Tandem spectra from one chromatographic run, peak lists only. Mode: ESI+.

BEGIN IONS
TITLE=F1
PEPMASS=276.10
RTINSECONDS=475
258.114 999
230.129 164
232.152 122
257.046 109
248.138 86
259.119 86
204.005 77
234.165 64
218.059 59
215.998 53
176.132 53
240.024 52
260.872 52
244.182 49
202.162 47
190.146 45
233.114 44
217.132 43
END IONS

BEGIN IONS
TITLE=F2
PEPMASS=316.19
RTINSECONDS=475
298.154 999
286.191 447
301.140 406
272.104 168
274.148 166
270.053 157
299.065 145
306.990 100
280.116 95
256.156 92
288.275 82
254.082 73
242.175 56
287.170 54
257.091 53
271.023 51
284.171 48
247.104 43
END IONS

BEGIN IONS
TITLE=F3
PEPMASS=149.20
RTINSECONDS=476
121.017 999
130.982 500
107.008 236
107.854 219
104.857 205
81.019 198
92.945 172
131.854 158
72.977 141
134.165 125
94.074 119
100.989 91
117.114 61
121.963 34
84.954 23
END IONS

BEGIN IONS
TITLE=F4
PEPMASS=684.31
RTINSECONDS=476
666.146 999
640.313 281
665.094 234
667.191 219
675.037 177
648.180 168
671.800 141
652.085 103
633.671 92
639.363 91
622.257 87
586.466 65
652.818 65
637.087 63
635.365 54
647.156 54
618.395 50
631.261 45
END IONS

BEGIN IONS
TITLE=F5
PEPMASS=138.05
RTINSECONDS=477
109.920 999
95.960 495
119.924 300
96.909 129
110.846 121
94.900 82
122.949 56
81.933 32
121.034 32
END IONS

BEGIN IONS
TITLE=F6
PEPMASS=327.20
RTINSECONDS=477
309.141 999
132.955 906
177.046 355
283.153 329
221.046 264
239.046 256
310.096 223
281.123 222
291.149 103
317.949 102
265.115 98
308.187 91
263.191 72
295.173 66
282.204 54
267.153 47
255.120 43
299.045 42
END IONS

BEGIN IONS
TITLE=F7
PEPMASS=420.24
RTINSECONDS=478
402.117 999
403.109 256
376.204 136
374.190 107
384.160 94
358.238 73
360.161 63
375.166 46
377.130 35
388.157 33
356.272 33
390.246 30
332.262 28
385.042 24
359.087 22
END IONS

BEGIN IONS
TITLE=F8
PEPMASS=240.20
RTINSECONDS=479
166.061 999
222.094 224
223.009 46
180.065 43
END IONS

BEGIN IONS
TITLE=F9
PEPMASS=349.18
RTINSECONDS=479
331.111 999
330.223 337
332.070 194
305.095 177
304.180 132
303.136 128
313.028 93
302.134 91
289.264 67
287.244 62
320.170 60
288.090 59
312.177 54
306.249 52
321.119 52
290.248 52
317.058 51
319.055 46
END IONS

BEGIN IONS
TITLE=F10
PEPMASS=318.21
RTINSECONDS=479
300.161 999
301.190 201
274.132 167
272.084 154
258.118 117
256.187 110
290.121 85
282.112 69
287.974 63
309.241 58
246.009 52
244.107 48
214.235 46
273.145 45
286.148 42
230.132 41
275.182 40
308.665 38
END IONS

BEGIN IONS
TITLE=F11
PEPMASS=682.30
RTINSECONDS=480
664.166 999
663.249 444
638.307 192
646.178 176
672.639 164
665.135 112
673.178 111
620.512 78
637.254 72
617.097 67
601.275 56
610.170 51
650.069 50
423.395 50
600.510 45
349.396 42
639.446 42
547.634 42
END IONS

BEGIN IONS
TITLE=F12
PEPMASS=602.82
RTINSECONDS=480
584.142 999
585.048 890
567.031 255
593.376 169
558.149 159
559.141 150
566.015 82
540.256 72
586.082 62
538.330 59
542.245 58
557.174 55
580.490 51
548.989 44
572.176 44
556.061 43
522.035 43
530.796 43
END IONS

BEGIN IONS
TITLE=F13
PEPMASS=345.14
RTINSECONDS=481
327.104 999
328.175 377
326.240 259
197.954 218
301.149 217
300.303 170
119.975 130
299.114 129
309.117 94
285.299 79
248.168 78
283.191 69
317.145 65
298.218 64
282.140 60
284.154 59
272.206 59
313.046 54
END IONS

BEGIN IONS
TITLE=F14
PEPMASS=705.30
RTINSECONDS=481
687.169 999
643.249 251
669.067 161
688.052 121
696.040 108
683.070 103
625.069 81
671.886 69
651.581 67
661.315 55
659.074 53
686.536 50
645.415 49
650.837 49
429.120 47
673.506 45
623.192 43
662.277 40
END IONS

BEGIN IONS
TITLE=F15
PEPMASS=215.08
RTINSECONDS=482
168.975 999
197.020 227
154.061 172
187.153 117
196.092 83
172.151 52
171.106 46
153.192 37
197.945 37
155.143 36
179.077 27
137.096 27
173.035 21
170.010 20
END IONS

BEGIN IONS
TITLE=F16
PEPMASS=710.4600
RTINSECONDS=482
692.045 999
693.112 391
692.553 276
674.075 217
666.118 214
630.052 150
667.233 117
648.239 105
700.837 102
687.728 94
701.549 91
674.862 89
638.395 85
657.007 69
582.373 66
649.148 65
651.255 59
544.520 52
END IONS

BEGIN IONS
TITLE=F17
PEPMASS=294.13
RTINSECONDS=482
276.137 999
250.144 268
275.186 218
234.105 134
248.128 88
247.217 72
277.120 65
232.136 56
249.181 55
258.212 51
266.283 45
233.111 34
257.087 33
231.090 33
165.014 31
262.042 31
220.158 30
285.081 30
END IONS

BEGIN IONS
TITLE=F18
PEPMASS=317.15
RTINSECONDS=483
299.101 999
300.215 179
273.157 179
271.100 173
257.111 94
255.076 73
253.113 59
289.107 57
258.122 55
187.048 54
272.185 51
307.876 50
281.089 47
274.101 45
275.102 41
197.115 41
285.074 36
213.129 32
END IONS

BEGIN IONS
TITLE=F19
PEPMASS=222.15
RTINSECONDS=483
130.955 999
120.954 772
163.027 579
204.099 465
203.070 122
102.974 101
205.057 70
175.952 57
135.030 57
180.040 49
178.195 42
177.095 37
152.039 27
166.173 26
162.132 22
190.092 21
194.238 21
END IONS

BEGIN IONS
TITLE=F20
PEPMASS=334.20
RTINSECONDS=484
316.164 999
317.074 207
288.131 188
274.156 188
290.212 171
298.104 131
260.151 118
236.253 97
272.160 84
324.884 77
289.044 64
306.183 47
190.118 47
302.084 45
206.049 44
262.127 40
270.199 37
299.139 34
END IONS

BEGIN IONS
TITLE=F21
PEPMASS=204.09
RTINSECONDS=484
186.027 999
125.942 456
167.982 288
175.987 128
158.096 122
137.943 119
161.977 83
148.051 64
159.989 53
187.008 39
172.207 28
133.885 27
144.904 25
161.087 24
143.986 24
END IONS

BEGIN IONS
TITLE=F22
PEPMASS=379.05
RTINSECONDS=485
361.107 999
360.185 460
334.198 65
333.057 48
362.086 38
343.066 36
335.213 35
342.178 35
332.171 33
316.222 29
317.124 28
318.181 23
END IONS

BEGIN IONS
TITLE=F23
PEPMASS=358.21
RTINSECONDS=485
341.137 999
340.174 443
312.112 66
322.065 64
314.181 62
313.115 46
339.159 45
296.141 41
323.082 33
299.074 33
298.130 28
272.064 26
348.666 23
326.119 23
330.082 23
328.300 22
END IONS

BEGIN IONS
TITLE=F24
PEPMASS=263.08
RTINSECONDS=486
245.106 999
133.989 687
244.054 497
263.080 356
219.119 278
217.078 235
216.081 193
115.984 166
246.014 161
218.039 142
203.008 100
235.056 98
164.139 85
220.976 85
231.092 84
204.176 78
220.079 72
234.142 71
END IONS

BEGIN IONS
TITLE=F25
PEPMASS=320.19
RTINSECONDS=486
302.106 999
274.096 247
276.098 231
303.108 145
284.143 140
230.134 98
260.152 69
246.066 58
274.977 52
278.139 50
258.154 49
292.108 47
262.187 44
310.953 42
248.204 37
256.116 37
288.090 33
203.977 32
END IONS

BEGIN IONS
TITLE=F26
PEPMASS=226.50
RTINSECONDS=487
208.084 999
209.144 377
166.114 313
180.113 250
198.066 164
152.134 137
199.173 83
190.966 78
184.185 78
194.866 62
193.962 59
167.158 57
217.797 51
153.991 49
182.063 45
190.085 42
164.143 36
195.880 34
END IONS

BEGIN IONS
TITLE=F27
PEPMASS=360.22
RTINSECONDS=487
342.124 999
343.097 263
262.174 161
316.201 157
314.156 115
324.182 82
341.216 78
298.216 75
300.228 69
302.095 60
315.131 52
263.264 44
317.280 40
324.968 40
174.038 39
178.202 34
296.170 31
216.218 30
END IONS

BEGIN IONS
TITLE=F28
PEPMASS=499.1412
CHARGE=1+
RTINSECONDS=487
481.193 999
480.263 270
482.252 188
462.942 151
455.256 148
437.311 92
490.659 79
454.144 75
464.174 72
453.102 55
445.302 53
438.265 52
409.246 44
371.250 43
467.053 41
434.970 40
476.874 39
444.656 38
END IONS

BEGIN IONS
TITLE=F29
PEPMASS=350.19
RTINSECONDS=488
332.122 999
333.143 240
304.166 226
306.186 146
331.140 129
288.114 96
305.219 89
314.167 82
290.119 76
341.363 54
286.179 43
315.029 42
318.178 41
322.066 36
291.155 35
122.062 30
276.164 29
289.195 29
END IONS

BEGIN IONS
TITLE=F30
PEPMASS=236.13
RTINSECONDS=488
218.056 999
190.101 487
208.000 122
219.170 83
150.035 78
180.138 75
192.056 74
221.079 72
194.085 66
176.114 65
178.132 48
191.041 48
162.054 47
163.132 39
203.941 36
206.020 33
174.079 32
177.074 29
END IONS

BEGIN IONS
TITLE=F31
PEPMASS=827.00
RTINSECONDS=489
808.362 999
809.232 962
790.268 330
782.249 187
810.367 172
791.008 167
593.571 143
554.172 120
571.289 109
764.789 108
650.180 107
642.670 99
817.256 97
785.511 92
764.124 91
754.243 84
812.272 79
783.452 75
END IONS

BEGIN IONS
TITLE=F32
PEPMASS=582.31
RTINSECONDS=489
564.225 999
565.259 395
538.210 230
573.633 190
516.028 160
547.068 160
502.004 121
459.092 108
563.539 100
528.066 95
546.129 95
552.264 87
536.145 86
520.284 76
550.148 60
484.985 45
566.199 44
505.368 41
END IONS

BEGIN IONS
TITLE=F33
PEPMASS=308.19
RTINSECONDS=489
290.132 999
262.098 138
289.202 135
291.143 132
272.083 84
264.180 77
248.136 74
263.154 57
164.110 51
246.201 41
222.185 38
276.047 36
166.002 34
280.227 31
249.208 30
194.097 29
244.161 29
250.090 28
END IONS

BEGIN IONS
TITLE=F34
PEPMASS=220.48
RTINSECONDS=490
202.094 999
203.058 763
192.075 277
178.058 194
174.997 164
176.041 134
137.095 109
192.978 105
173.982 102
176.986 90
178.955 75
161.047 61
162.015 61
190.069 58
211.202 55
204.145 54
148.090 46
159.182 44
END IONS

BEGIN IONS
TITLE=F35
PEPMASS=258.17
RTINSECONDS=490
182.129 999
240.091 507
201.968 179
196.195 155
212.047 111
241.084 100
214.017 84
230.117 74
243.028 72
216.014 59
239.065 58
213.061 46
198.145 39
178.166 37
222.151 35
201.152 30
242.122 30
226.080 28
END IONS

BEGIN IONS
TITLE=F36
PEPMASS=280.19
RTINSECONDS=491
262.145 999
234.112 203
252.174 124
244.063 99
236.101 88
248.094 88
235.041 54
208.065 53
206.053 51
220.106 44
250.146 42
262.972 38
160.986 37
270.949 26
218.133 26
245.149 25
167.037 25
151.062 25
END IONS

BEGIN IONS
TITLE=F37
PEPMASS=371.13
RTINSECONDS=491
353.065 999
352.208 687
354.150 328
325.110 166
335.175 162
326.112 157
327.138 142
334.092 130
324.092 119
361.755 78
343.174 72
309.154 69
310.167 57
308.130 54
328.176 53
311.108 50
341.974 48
312.082 47
END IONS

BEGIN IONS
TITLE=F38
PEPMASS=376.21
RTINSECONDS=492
358.146 999
359.137 354
332.161 328
357.246 313
330.198 190
340.227 134
288.170 106
331.220 105
316.127 98
314.310 84
367.382 66
348.181 60
290.125 58
333.148 54
318.228 45
339.008 44
312.164 40
322.243 40
END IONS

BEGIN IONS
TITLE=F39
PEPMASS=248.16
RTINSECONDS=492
230.139 999
198.105 689
202.176 107
231.022 94
204.169 56
229.177 53
161.033 49
160.148 43
206.043 40
96.052 40
178.995 39
203.100 34
220.117 34
213.042 33
185.084 33
188.007 31
218.227 31
216.025 27
END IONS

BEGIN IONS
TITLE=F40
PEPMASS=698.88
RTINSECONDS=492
681.172 999
680.175 957
654.133 236
663.129 129
662.265 122
689.434 113
637.224 110
655.425 100
653.416 92
635.236 85
652.003 80
616.251 62
682.378 61
667.015 61
609.287 59
645.320 58
644.277 50
615.425 48
END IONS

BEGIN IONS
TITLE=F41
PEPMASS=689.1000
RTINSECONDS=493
670.317 999
671.218 775
645.355 191
644.328 154
679.358 145
653.197 109
609.140 104
627.256 101
626.276 93
611.952 91
672.000 86
652.530 76
658.264 67
643.245 65
600.237 64
570.996 61
666.893 61
614.140 55
END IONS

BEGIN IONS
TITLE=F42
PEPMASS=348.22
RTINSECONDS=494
330.196 999
331.111 364
304.153 251
302.141 188
205.055 147
286.169 134
288.077 111
312.144 98
320.312 95
329.388 61
316.141 57
289.156 55
318.262 50
338.816 50
262.010 48
305.237 47
276.201 47
260.230 40
END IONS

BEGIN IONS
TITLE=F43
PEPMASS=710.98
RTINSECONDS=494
692.337 999
693.302 790
664.121 155
701.889 154
673.928 153
666.903 150
657.146 126
675.341 121
666.251 73
562.541 65
647.962 60
681.384 58
691.701 57
667.586 56
631.230 55
435.030 52
679.110 50
680.410 49
END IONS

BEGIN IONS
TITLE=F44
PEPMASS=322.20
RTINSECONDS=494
304.157 999
276.125 178
305.072 120
278.226 110
286.122 84
262.118 63
260.207 57
166.077 45
248.030 43
294.214 43
264.215 39
258.123 35
277.179 34
287.048 32
230.053 29
205.117 29
234.135 28
290.183 27
END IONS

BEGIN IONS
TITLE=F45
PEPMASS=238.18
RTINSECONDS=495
178.083 999
220.092 236
192.058 43
220.970 32
END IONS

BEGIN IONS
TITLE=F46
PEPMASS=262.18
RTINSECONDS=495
244.072 999
245.063 214
216.144 188
218.164 186
220.006 115
189.144 84
234.136 76
188.038 73
212.039 67
202.074 65
217.001 64
204.206 59
252.783 49
200.139 46
190.014 43
230.079 42
202.991 42
219.048 41
END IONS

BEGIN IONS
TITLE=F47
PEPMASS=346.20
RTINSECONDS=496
328.189 999
329.137 317
302.139 250
300.143 197
286.067 131
310.128 99
214.961 90
318.349 88
301.147 75
284.227 74
282.238 63
288.135 58
272.056 57
314.162 55
290.011 52
248.111 51
337.277 51
327.222 44
END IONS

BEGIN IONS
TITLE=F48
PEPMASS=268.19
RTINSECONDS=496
250.130 999
232.189 258
208.245 227
222.128 222
224.052 149
240.252 101
251.189 92
236.237 74
189.167 67
233.184 47
204.135 44
198.207 38
212.086 36
164.094 36
223.213 33
162.973 33
259.258 31
194.046 31
END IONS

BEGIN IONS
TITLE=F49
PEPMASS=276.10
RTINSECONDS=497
258.090 999
230.120 224
257.129 204
232.124 193
216.135 179
259.067 160
245.139 114
246.119 101
231.127 96
248.092 89
176.105 65
218.145 60
244.176 54
190.088 54
204.134 54
217.154 53
240.250 51
202.211 47
END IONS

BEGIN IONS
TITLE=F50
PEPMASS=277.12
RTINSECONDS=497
259.032 999
231.021 416
233.027 137
187.082 125
161.050 107
259.998 102
258.207 90
249.032 76
216.120 75
247.112 74
232.146 61
235.044 57
218.051 50
217.231 42
215.117 39
230.053 39
267.764 37
245.252 30
END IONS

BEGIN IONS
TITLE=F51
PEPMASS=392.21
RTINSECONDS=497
374.234 999
348.234 431
346.184 395
375.099 220
330.178 164
356.171 152
334.198 146
332.115 66
347.117 50
312.216 49
373.697 43
328.140 39
357.022 36
349.103 35
364.220 35
360.262 34
286.114 32
302.179 32
END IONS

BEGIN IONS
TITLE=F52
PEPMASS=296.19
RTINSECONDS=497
278.140 999
236.099 569
250.035 148
260.156 146
277.137 109
279.029 86
268.164 67
252.071 59
164.141 52
234.182 42
232.143 42
248.993 40
286.884 38
218.138 36
251.107 35
147.005 29
264.161 26
246.109 24
END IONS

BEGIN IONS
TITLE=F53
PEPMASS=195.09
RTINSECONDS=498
137.938 999
177.018 100
177.934 27
151.040 26
166.994 20
END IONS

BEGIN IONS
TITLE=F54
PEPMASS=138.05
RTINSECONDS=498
110.032 999
95.954 749
120.060 603
96.995 215
120.944 168
95.132 141
110.993 127
93.876 89
82.079 46
54.912 33
106.006 30
123.113 21
END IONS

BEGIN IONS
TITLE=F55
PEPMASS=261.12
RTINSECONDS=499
246.019 999
243.054 399
216.973 326
218.964 149
242.152 144
215.108 113
244.087 104
216.059 91
201.201 65
232.104 62
214.129 59
232.933 58
202.082 55
187.180 51
218.093 40
245.075 35
200.007 34
231.184 33
END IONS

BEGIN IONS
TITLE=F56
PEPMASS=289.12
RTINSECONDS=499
271.041 999
253.060 152
270.178 80
243.067 31
245.118 28
272.020 27
END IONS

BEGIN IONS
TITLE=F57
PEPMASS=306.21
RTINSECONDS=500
262.143 999
288.130 907
260.161 162
289.039 151
244.204 116
287.142 94
220.157 90
270.120 77
246.154 69
261.138 53
274.204 53
247.217 45
271.047 41
161.075 41
278.164 37
263.131 34
245.224 29
178.098 29
END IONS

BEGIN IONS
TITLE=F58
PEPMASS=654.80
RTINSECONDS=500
636.092 999
637.125 975
619.070 243
618.083 199
611.088 125
591.050 90
593.290 84
592.160 83
574.299 81
623.412 74
628.108 66
601.171 63
610.353 59
646.095 55
572.283 52
609.779 51
645.294 46
621.953 45
END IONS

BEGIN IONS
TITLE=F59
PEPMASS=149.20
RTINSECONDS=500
120.986 999
131.018 767
107.893 235
132.070 232
102.866 207
121.979 129
141.959 93
107.096 71
104.880 68
92.870 64
128.128 36
END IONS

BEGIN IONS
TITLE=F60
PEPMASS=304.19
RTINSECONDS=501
286.132 999
260.207 220
258.141 216
287.126 213
285.251 139
268.173 110
276.096 99
246.128 98
242.205 78
160.987 78
259.147 78
216.068 74
244.234 63
245.116 54
261.081 54
272.125 51
230.154 46
232.128 42
END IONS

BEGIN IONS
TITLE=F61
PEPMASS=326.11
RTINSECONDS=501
270.016 999
308.088 401
309.066 107
283.989 69
280.133 60
282.079 56
269.087 54
290.057 47
266.127 45
208.159 37
294.027 29
250.141 28
264.133 23
END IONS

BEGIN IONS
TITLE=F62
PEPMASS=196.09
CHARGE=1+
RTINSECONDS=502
138.011 999
138.957 623
177.986 597
154.051 156
167.989 89
179.028 80
149.981 70
176.952 62
83.934 53
109.891 49
150.983 48
152.048 43
164.030 39
167.109 38
154.922 35
121.936 31
153.018 31
140.095 29
END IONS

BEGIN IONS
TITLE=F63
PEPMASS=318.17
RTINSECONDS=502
300.149 999
282.129 148
272.079 124
274.143 106
258.153 67
301.148 65
290.170 36
288.140 32
256.179 30
246.161 24
244.201 22
309.380 21
END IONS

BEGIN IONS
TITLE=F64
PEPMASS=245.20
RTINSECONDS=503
113.947 999
186.103 453
228.094 344
227.049 242
168.100 151
210.132 86
201.166 43
132.036 39
199.167 38
185.036 34
217.058 31
125.866 27
203.089 24
END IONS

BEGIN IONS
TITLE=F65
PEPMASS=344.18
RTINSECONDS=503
326.083 999
300.145 215
298.139 199
327.093 197
308.160 123
282.183 122
284.196 97
299.076 70
212.207 67
285.090 60
316.239 58
243.171 55
256.193 55
280.259 53
242.094 53
302.038 49
325.190 48
334.676 45
END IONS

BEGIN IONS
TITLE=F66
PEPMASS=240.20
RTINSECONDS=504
222.063 999
166.213 432
222.986 150
83.927 148
194.151 143
195.080 123
180.126 99
230.984 93
139.990 83
203.940 74
212.044 70
195.975 68
225.023 64
197.056 60
198.158 55
149.144 45
98.099 34
208.130 32
END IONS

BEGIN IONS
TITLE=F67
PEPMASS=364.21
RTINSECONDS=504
346.185 999
332.145 506
347.052 349
345.182 236
318.120 235
320.117 199
304.192 147
303.178 120
328.125 114
319.171 88
302.214 79
336.230 66
355.001 62
321.159 56
333.181 55
300.238 47
317.208 42
290.204 42
END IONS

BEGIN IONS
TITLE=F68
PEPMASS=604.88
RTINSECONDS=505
587.160 999
586.220 842
560.153 221
568.202 202
561.169 192
595.449 185
569.121 170
588.104 106
542.115 103
559.120 76
573.009 72
550.625 71
473.216 64
540.909 63
570.081 62
576.459 59
543.197 51
506.337 49
END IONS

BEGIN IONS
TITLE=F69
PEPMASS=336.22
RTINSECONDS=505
318.168 999
290.227 150
300.258 115
319.141 111
292.166 98
272.159 93
274.224 39
276.206 35
291.178 29
301.145 25
294.073 22
304.162 21
END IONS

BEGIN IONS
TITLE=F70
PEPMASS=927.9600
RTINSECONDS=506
909.218 999
910.175 461
883.438 311
847.309 188
891.776 174
866.308 127
775.727 126
717.401 125
785.069 115
579.260 114
565.261 104
710.407 102
905.799 100
790.615 98
296.221 86
694.500 86
875.451 85
332.009 85
END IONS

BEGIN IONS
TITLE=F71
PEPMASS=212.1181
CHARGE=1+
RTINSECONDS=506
195.053 999
118.922 958
93.939 814
194.086 192
152.099 39
166.051 26
END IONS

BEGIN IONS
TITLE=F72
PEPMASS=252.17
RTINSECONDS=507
194.097 999
234.085 995
166.046 337
235.050 119
138.040 98
206.114 98
192.052 72
224.023 63
208.016 46
233.171 36
178.114 31
220.147 30
216.036 29
210.042 26
152.087 23
123.945 21
END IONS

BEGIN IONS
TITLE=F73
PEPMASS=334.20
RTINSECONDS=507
316.183 999
290.176 254
288.144 217
317.046 157
298.129 112
272.104 90
274.129 83
306.281 83
234.120 74
190.034 70
205.105 68
289.066 68
315.246 67
244.157 66
302.097 66
220.183 64
304.197 53
260.199 50
END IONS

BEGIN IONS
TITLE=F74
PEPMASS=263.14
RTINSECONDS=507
245.081 999
244.201 372
219.138 347
205.124 262
231.208 214
246.057 200
217.077 199
203.171 198
235.163 124
216.210 116
221.059 95
218.024 88
204.048 78
202.095 75
175.192 74
189.080 70
233.201 70
191.997 64
END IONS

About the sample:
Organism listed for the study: Coral reef sea water
Acquired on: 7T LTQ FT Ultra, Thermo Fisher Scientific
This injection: material: seawater dissolved organic matter extract; setting: near-shore hard bottom reef; method: reverse phase LC, positive ESI, FT-ICR; treatment: off reef seawater
Project: MetaboLights MTBLS281 - GNPS Sponge exhalent seawater contains a unique chemical profile of dissolved organic matter
Tags: Coral reef sea water
Accession: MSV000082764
